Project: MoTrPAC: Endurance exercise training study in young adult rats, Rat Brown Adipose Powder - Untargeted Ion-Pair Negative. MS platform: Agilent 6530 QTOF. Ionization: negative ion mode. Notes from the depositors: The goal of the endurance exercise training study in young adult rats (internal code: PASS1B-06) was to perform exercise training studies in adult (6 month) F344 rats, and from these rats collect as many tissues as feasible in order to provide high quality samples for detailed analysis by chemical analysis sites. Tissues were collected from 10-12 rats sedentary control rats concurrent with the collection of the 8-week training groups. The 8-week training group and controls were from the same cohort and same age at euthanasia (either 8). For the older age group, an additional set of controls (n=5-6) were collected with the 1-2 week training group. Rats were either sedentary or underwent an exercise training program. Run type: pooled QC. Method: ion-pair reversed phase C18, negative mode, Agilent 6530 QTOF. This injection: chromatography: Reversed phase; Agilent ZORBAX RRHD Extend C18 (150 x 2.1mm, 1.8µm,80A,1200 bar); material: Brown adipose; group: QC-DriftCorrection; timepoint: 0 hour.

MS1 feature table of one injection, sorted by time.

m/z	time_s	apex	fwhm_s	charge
550.993	403	5.4e3	4	-
647.016	403	4.8e3	6	-
283.020	403	4.6e3	4	-
478.947	403	4.3e3	11	-
390.931	403	3.3e3	4	-
335.014	403	3.2e3	10	-
1028.985	403	2.5e3	5	-
470.999	403	2.5e3	6	-
662.983	403	2.4e3	4	-
560.949	403	2.4e3	8	-
1126.960	403	2.4e3	5	-
1044.964	403	2.3e3	10	-
386.985	404	1.1e4	8	1
268.979	404	1.0e4	9	-
819.027	404	9.1e3	6	-
656.974	404	6.1e3	8	-
574.965	404	5.7e3	8	-
885.061	404	4.9e3	5	-
752.994	404	4.6e3	7	-
1007.008	404	4.4e3	8	1
1013.023	404	4.3e3	5	-
437.057	404	4.1e3	6	-
178.885	404	4.0e3	12	-
420.923	404	3.9e3	7	-
1079.055	404	3.7e3	5	-
834.993	404	3.3e3	6	-
850.968	404	3.1e3	8	-
844.954	404	2.8e3	8	-
723.008	404	2.8e3	6	-
488.967	404	2.6e3	7	-
1101.031	404	2.5e3	6	-
866.938	404	2.3e3	14	-
658.970	404	2.3e3	6	-
434.916	404	2.2e3	3	-
408.966	404	2.1e3	7	-
828.988	405	6.9e3	7	-
985.024	405	6.5e3	4	-
1185.035	405	5.5e3	5	-
288.944	405	5.5e3	8	-
813.011	405	4.3e3	5	-
1022.982	405	4.2e3	10	-
642.916	405	3.9e3	4	-
1163.053	405	3.7e3	5	-
1196.991	405	3.3e3	4	-
458.963	405	3.2e3	5	-
668.930	405	2.8e3	5	-
496.918	405	2.6e3	6	-
1119.003	405	2.6e3	6	-
840.946	405	2.6e3	11	-
1024.982	405	2.5e3	12	-
295.887	405	2.5e3	6	-
1089.013	405	2.1e3	5	-
918.992	406	9.9e3	6	1
914.981	406	8.9e3	4	-
746.978	406	8.1e3	8	1
1112.988	406	7.3e3	6	1
1179.019	406	7.3e3	5	-
470.900	406	7.2e3	6	-
1108.977	406	7.0e3	5	1
925.007	406	6.8e3	7	1
250.973	406	6.8e3	6	-
1016.967	406	6.5e3	6	-
468.901	406	5.7e3	6	-
822.972	406	5.7e3	6	-
467.901	406	5.2e3	6	-
592.935	406	4.6e3	6	-
1188.981	406	4.6e3	5	1
994.985	406	4.5e3	6	-
464.917	406	4.4e3	7	-
936.962	406	4.2e3	5	-
940.974	406	3.9e3	8	1
466.902	406	3.7e3	4	-
469.901	406	3.7e3	4	-
1130.957	406	3.4e3	5	1
472.902	406	3.4e3	4	-
1083.989	406	3.3e3	4	-
1157.032	406	3.2e3	4	-
640.914	406	3.1e3	5	-
298.887	406	3.1e3	7	-
306.893	406	3.0e3	5	-
570.281	406	2.8e3	6	-
517.038	406	2.8e3	7	-
938.967	406	2.7e3	8	-
666.058	406	2.7e3	7	-
1034.942	406	2.6e3	5	-
830.984	406	2.4e3	5	-
639.916	406	2.4e3	4	-
406.935	406	2.3e3	4	-
958.951	406	2.2e3	6	-
638.916	406	2.2e3	5	-
328.997	407	7.6e3	8	-
650.959	407	4.2e3	6	-
502.988	408	9.1e3	5	-
768.960	408	2.5e3	7	-
435.021	409	1.1e4	5	-
491.032	409	1.0e4	5	-
373.024	409	8.6e3	5	-
395.005	409	5.6e3	6	-
506.998	409	5.3e3	4	-
437.018	409	3.8e3	5	-
